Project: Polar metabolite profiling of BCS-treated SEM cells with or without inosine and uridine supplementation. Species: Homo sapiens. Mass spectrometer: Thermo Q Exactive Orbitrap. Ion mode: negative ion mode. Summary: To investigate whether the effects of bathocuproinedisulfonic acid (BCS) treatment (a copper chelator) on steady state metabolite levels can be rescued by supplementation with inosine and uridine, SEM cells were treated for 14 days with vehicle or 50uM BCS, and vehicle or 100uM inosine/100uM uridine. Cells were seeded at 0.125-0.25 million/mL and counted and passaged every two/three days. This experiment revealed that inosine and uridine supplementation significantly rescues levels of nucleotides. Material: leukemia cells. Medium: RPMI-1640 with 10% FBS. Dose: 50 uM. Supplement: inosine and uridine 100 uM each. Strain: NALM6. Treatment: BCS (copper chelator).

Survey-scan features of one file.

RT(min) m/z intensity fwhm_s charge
12.88 584.977 8.1e4 30 -
12.88 140.000 5.5e4 27 -
12.88 136.966 5.0e4 20 -
12.88 317.051 5.0e4 35 -
12.88 127.053 3.8e4 5 -
12.88 318.047 3.6e4 11 -
12.88 146.995 3.3e4 13 -
12.90 307.031 4.9e5 17 1
12.90 113.979 1.7e5 17 -
12.90 426.022 5.1e4 10 -
12.90 132.032 4.7e4 22 -
12.90 136.005 4.3e4 107 -
12.90 334.998 3.8e4 30 -
12.90 155.036 3.1e4 8 -
12.92 113.037 5.8e4 23 -
12.92 213.079 4.5e4 16 -
12.92 160.026 4.4e4 13 -
12.92 174.948 3.4e4 7 -
12.94 72.993 1.7e5 20 -
12.94 92.027 5.0e4 13 -
12.94 437.057 4.0e4 11 -
12.94 204.016 3.9e4 11 -
12.94 366.040 3.8e4 8 -
12.96 389.017 1.1e5 21 -
12.96 180.977 5.2e4 10 -
12.96 236.106 4.2e4 26 -
12.96 178.016 3.6e4 6 -
12.96 264.952 3.2e4 8 -
12.96 162.014 3.2e4 12 -
12.98 115.005 1.2e6 14 -
12.98 292.978 2.1e5 19 -
12.98 186.989 6.9e4 30 -
12.98 320.035 6.2e4 30 -
12.98 173.047 4.3e4 38 -
12.98 221.155 3.3e4 23 -
13.00 521.059 2.9e5 37 -
13.00 370.955 2.6e5 16 -
13.00 368.055 1.1e5 50 -
13.00 170.995 6.6e4 51 -
13.00 448.932 5.5e4 14 -
